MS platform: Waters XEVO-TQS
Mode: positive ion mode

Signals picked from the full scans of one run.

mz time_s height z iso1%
584.981 101 2.5e7 - -
584.853 102 2.5e7 - -
585.365 102 2.5e7 - -
585.493 102 2.2e7 - -
585.429 102 2.2e7 - -
833.266 109 2.5e7 - -
760.363 109 2.2e7 - -
832.242 110 3.4e7 - -
832.562 110 3.2e7 - -
694.692 110 3.1e7 - -
686.499 110 2.7e7 - -
694.884 110 2.6e7 - -
833.650 110 2.6e7 - -
686.883 110 2.6e7 - -
757.483 110 2.5e7 - -
833.458 110 2.3e7 - -
686.947 110 2.3e7 - -
712.806 110 2.1e7 - -
761.003 110 1.9e7 - -
832.498 111 2.7e7 - -
712.614 111 2.6e7 - -
695.076 111 2.6e7 - -
694.948 111 2.5e7 - -
712.678 111 2.4e7 - -
734.376 111 2.1e7 - -
778.861 111 2.1e7 - -
832.946 112 3.2e7 - -
831.602 112 3.0e7 - -
694.628 112 2.9e7 - -
833.074 112 2.9e7 - -
833.202 112 2.9e7 - -
832.306 112 2.9e7 - -
833.586 112 2.8e7 - -
834.034 112 2.7e7 - -
751.146 112 2.6e7 - -
834.098 112 2.5e7 - -
833.330 112 2.5e7 - -
535.629 112 2.4e7 - -
686.691 112 2.3e7 - -
831.538 112 2.3e7 - -
686.755 112 2.3e7 - -
694.500 113 3.9e7 - -
832.882 113 3.6e7 - -
694.564 113 3.4e7 - -
831.666 113 3.3e7 - -
833.138 113 3.1e7 - -
694.756 113 3.0e7 - -
712.550 113 3.0e7 - -
833.906 113 2.9e7 - -
832.370 113 2.9e7 - -
694.820 113 2.9e7 - -
751.082 113 2.9e7 - -
832.434 113 2.8e7 - -
833.778 113 2.8e7 - -
751.018 113 2.8e7 - -
833.714 113 2.7e7 - -
686.435 113 2.7e7 - -
751.210 113 2.6e7 - -
834.162 113 2.5e7 - -
737.065 114 4.4e7 - -
737.129 114 4.2e7 - -
736.937 114 4.1e7 - -
736.873 114 3.9e7 - -
737.193 114 3.8e7 - -
737.001 114 3.7e7 - -
736.745 114 3.7e7 - -
736.809 114 3.5e7 - -
736.680 114 3.2e7 - -
737.257 114 3.0e7 - -
832.626 114 3.0e7 - -
750.826 114 2.9e7 - -
736.617 114 2.9e7 - -
737.321 114 2.8e7 - -
750.954 114 2.8e7 - -
833.970 114 2.7e7 - -
750.890 114 2.7e7 - -
750.762 114 2.7e7 - -
535.693 114 2.6e7 - -
833.522 114 2.5e7 - -
834.226 115 2.7e7 - -
833.842 115 2.7e7 - -
536.269 115 2.5e7 - -
686.563 117 2.3e7 - -
715.046 119 3.8e7 - -
515.850 120 3.7e7 - -
459.775 120 3.4e7 - -
515.914 120 3.0e7 - -
686.627 120 2.3e7 - -
516.042 120 2.3e7 - -
487.685 121 4.0e7 - -
513.801 121 3.6e7 - -
487.749 121 3.3e7 - -
409.525 121 3.0e7 - -
585.301 121 2.8e7 - -
459.839 122 2.6e7 - -
714.662 123 3.7e7 - -
695.012 123 2.4e7 - -
734.440 123 2.3e7 - -
714.918 125 3.9e7 - -
714.982 125 3.8e7 - -
715.174 125 3.3e7 - -
715.238 125 2.9e7 - -
585.109 125 2.6e7 - -
612.377 125 2.5e7 - -
584.981 125 2.5e7 - -
714.790 126 3.8e7 - -
714.726 126 3.7e7 - -
715.110 126 3.7e7 - -
714.598 127 3.3e7 - -
734.376 127 3.0e7 - -
585.173 127 2.7e7 - -
327.394 127 2.7e7 - -
715.302 127 2.6e7 - -
585.045 127 2.5e7 - -
714.534 128 2.9e7 - -
388.208 128 2.5e7 - -
757.483 128 2.4e7 - -
714.854 129 4.1e7 - -
585.237 129 2.8e7 - -
388.272 129 2.6e7 - -
388.336 129 2.6e7 - -
695.140 129 2.4e7 - -
585.429 129 2.3e7 - -
584.853 129 2.3e7 - -
408.693 130 3.2e7 - -
388.144 130 2.5e7 - -
388.464 130 2.5e7 - -
388.400 130 2.4e7 - -
326.433 130 2.3e7 - -
362.666 133 3.7e7 - -
240.138 134 2.8e7 - -
240.330 135 2.8e7 - -
240.010 135 2.8e7 - -
240.394 135 2.7e7 - -
240.458 136 2.4e7 - -
240.266 138 2.7e7 - -
240.074 138 2.7e7 - -
833.586 138 2.3e7 - -
240.202 139 2.9e7 - -
239.946 141 2.4e7 - -
833.970 141 2.4e7 - -
303.644 142 3.1e7 - -
694.692 143 2.4e7 - -
536.269 144 2.4e7 - -
832.370 144 2.2e7 - -
535.693 147 2.3e7 - -
832.562 149 2.7e7 - -
734.376 150 2.4e7 - -
694.820 151 2.4e7 - -
240.074 152 2.6e7 - -
715.302 155 2.5e7 - -
832.434 157 2.3e7 - -
327.394 159 2.6e7 - -
694.884 159 2.2e7 - -
240.330 162 2.7e7 - -
734.376 166 2.7e7 - -
714.534 170 2.9e7 - -
240.010 171 2.3e7 - -
487.749 178 2.7e7 - -
757.483 182 2.4e7 - -
694.756 182 2.4e7 - -
833.202 183 2.3e7 - -
240.074 184 2.3e7 - -
327.394 185 2.6e7 - -
832.434 187 2.1e7 - -
712.550 188 2.7e7 - -
694.884 190 2.4e7 - -
833.970 191 2.5e7 - -
584.981 192 2.4e7 - -
834.034 193 2.5e7 - -
409.525 194 2.9e7 - -
112.991 200 3.4e7 - -
584.917 200 2.7e7 - -
240.330 200 2.6e7 - -
487.749 201 2.8e7 - -
585.237 201 2.6e7 - -
112.671 202 3.2e7 - -
112.607 203 3.1e7 - -
113.119 203 3.0e7 - -
112.927 206 3.3e7 - -
112.543 207 2.9e7 - -
585.045 207 2.7e7 - -
240.138 207 2.5e7 - -
112.863 208 3.7e7 - -
832.562 209 2.6e7 - -
112.799 210 3.2e7 - -
409.525 210 2.7e7 - -
535.757 214 5.1e7 - -
686.499 214 3.3e7 - -
240.330 214 3.1e7 - -
832.818 214 3.0e7 - -
240.202 214 2.9e7 - -
686.691 214 2.8e7 - -
536.077 215 5.7e7 - -
536.269 215 5.0e7 - -
535.565 215 3.7e7 - -
537.037 215 3.1e7 - -
686.563 215 2.9e7 - -
831.602 215 2.9e7 - -
535.949 216 5.7e7 - -
331.619 216 5.3e7 - -
686.435 216 3.2e7 - -
832.690 216 3.1e7 - -
832.626 216 3.0e7 - -
760.299 216 2.9e7 - -
240.010 216 2.9e7 - -
240.074 216 2.7e7 - -
536.141 217 5.5e7 - -
535.821 217 5.1e7 - -
612.313 217 4.7e7 - -
759.531 217 3.5e7 - -
760.235 217 3.3e7 - -
759.467 217 3.2e7 - -
759.403 217 3.1e7 - -
584.981 217 3.1e7 - -
536.013 218 5.6e7 - -
535.885 218 5.4e7 - -
536.205 218 5.0e7 - -
536.333 218 4.3e7 - -
535.629 218 4.3e7 - -
612.377 218 3.7e7 - -
112.735 218 3.2e7 - -
536.781 218 2.9e7 - -
537.101 219 2.9e7 - -
751.018 220 5.8e7 - -
750.890 220 5.4e7 - -
750.762 220 5.3e7 - -
535.693 220 5.1e7 - -
751.210 220 4.9e7 - -
334.692 220 3.9e7 - -
750.954 222 5.4e7 - -
750.826 222 5.4e7 - -
751.082 222 5.2e7 - -
750.698 222 4.8e7 - -
751.146 222 4.4e7 - -
536.397 222 3.7e7 - -
833.074 222 3.0e7 - -
612.441 223 3.4e7 - -
737.001 224 8.7e7 - -
736.937 224 8.4e7 - -
737.065 224 8.4e7 - -
737.129 224 8.1e7 - -
736.873 224 7.9e7 - -
736.745 224 7.5e7 - -
736.809 224 7.5e7 - -
737.193 224 7.3e7 - -
736.680 224 7.0e7 - -
737.257 224 6.6e7 - -
736.617 224 6.0e7 - -
737.321 224 5.6e7 - -
737.769 224 4.8e7 - -
737.833 224 4.7e7 - -
737.961 224 4.5e7 - -
738.025 224 4.4e7 - -
738.089 224 4.4e7 - -
737.897 224 4.3e7 - -
737.705 224 4.3e7 - -
737.577 224 4.3e7 - -
737.641 224 4.3e7 - -
738.217 224 3.7e7 - -
737.385 225 4.7e7 - -
759.339 225 3.3e7 - -
715.046 230 1.3e8 - -
714.982 230 1.3e8 - -
714.918 230 1.3e8 - -
715.110 231 1.3e8 - -
714.854 231 1.3e8 - -
714.790 231 1.3e8 - -
714.662 231 1.3e8 - -
714.598 231 1.3e8 - -
715.174 231 1.3e8 - -
714.726 231 1.3e8 - -
716.326 231 6.1e7 - -
715.238 232 1.3e8 - -
715.302 232 1.3e8 - -
714.534 232 1.3e8 - -
714.470 232 1.1e8 - -
715.494 232 1.1e8 - -
715.686 232 1.0e8 - -
715.622 232 1.0e8 - -
715.558 232 1.0e8 - -
716.006 232 9.5e7 - -
716.134 232 9.5e7 - -
716.198 232 7.9e7 - -
716.262 232 7.3e7 - -
716.582 232 3.2e7 - -
716.646 232 3.0e7 - -
759.467 232 2.9e7 - -
715.366 233 1.3e8 - -
715.430 233 1.1e8 - -
715.750 233 1.0e8 - -
715.814 233 1.0e8 - -
715.942 233 1.0e8 - -
715.878 233 9.9e7 - -
716.070 233 9.7e7 - -
459.775 233 3.2e7 - -
716.838 233 3.0e7 - -
716.710 233 2.8e7 - -
833.138 233 2.6e7 - -
716.518 234 3.7e7 - -
714.342 234 3.4e7 - -
831.602 234 2.7e7 - -
714.406 235 6.8e7 - -
716.390 235 4.7e7 - -
716.454 235 4.5e7 - -
833.074 236 2.8e7 - -
832.690 240 3.0e7 - -
714.918 241 1.3e8 - -
734.312 246 2.9e7 - -
487.685 254 3.2e7 - -
737.961 255 5.3e7 - -
737.065 256 7.6e7 - -
737.001 256 7.4e7 - -
736.745 256 7.0e7 - -
736.937 257 7.8e7 - -
736.873 257 7.5e7 - -
737.257 257 6.2e7 - -
736.617 257 6.1e7 - -
737.769 257 5.3e7 - -
737.577 257 4.8e7 - -
737.513 257 4.6e7 - -
736.553 257 4.6e7 - -
737.449 257 4.5e7 - -
750.826 257 3.0e7 - -
736.809 258 7.5e7 - -
737.129 258 7.5e7 - -
737.193 258 6.9e7 - -
737.321 258 5.7e7 - -
737.833 258 5.3e7 - -
737.897 258 5.2e7 - -
738.025 258 5.2e7 - -
738.153 258 4.7e7 - -
737.705 258 4.7e7 - -
738.281 258 4.2e7 - -
738.345 258 3.6e7 - -
750.890 258 3.2e7 - -
736.680 259 6.9e7 - -
738.089 259 5.3e7 - -
737.641 259 4.8e7 - -
737.385 259 4.6e7 - -
738.217 259 4.4e7 - -
736.488 259 3.6e7 - -
459.775 272 2.4e7 - -
833.906 273 2.6e7 - -
240.138 278 2.7e7 - -
833.778 280 2.5e7 - -
487.749 281 2.4e7 - -
833.714 281 2.2e7 - -
536.269 282 2.6e7 - -
834.034 284 2.5e7 - -
694.884 288 2.3e7 - -
612.377 289 2.3e7 - -
832.498 290 2.4e7 - -
832.306 291 2.5e7 - -
757.483 292 2.3e7 - -
303.644 295 2.4e7 - -
694.820 295 2.3e7 - -
487.749 296 2.5e7 - -
459.775 299 2.7e7 - -
585.173 302 2.5e7 - -
712.550 303 2.5e7 - -
409.525 304 2.9e7 - -
686.435 304 2.6e7 - -
240.074 304 2.3e7 - -
240.266 306 2.4e7 - -
734.376 306 2.4e7 - -
686.499 307 2.4e7 - -
240.202 308 2.8e7 - -
833.714 308 2.2e7 - -
694.756 310 2.5e7 - -
327.394 311 2.8e7 - -
832.434 311 2.2e7 - -
694.692 312 2.6e7 - -
585.237 313 2.5e7 - -
240.202 320 2.2e7 - -
832.562 321 2.6e7 - -
833.714 324 2.3e7 - -
694.756 324 2.2e7 - -
585.173 326 2.7e7 - -
585.045 326 2.5e7 - -
834.098 326 2.4e7 - -
240.074 326 2.3e7 - -
240.266 327 2.4e7 - -
833.906 331 2.7e7 - -
686.563 332 2.2e7 - -
833.778 336 2.6e7 - -
513.801 339 2.8e7 - -
535.693 339 2.4e7 - -
612.377 342 2.6e7 - -
585.109 342 2.4e7 - -
694.820 342 2.2e7 - -
585.237 343 2.5e7 - -
686.563 343 2.4e7 - -
832.370 344 2.2e7 - -
833.842 345 2.4e7 - -
536.269 345 2.4e7 - -
240.266 350 2.4e7 - -
240.074 350 2.2e7 - -
240.458 350 2.1e7 - -
240.330 351 2.6e7 - -
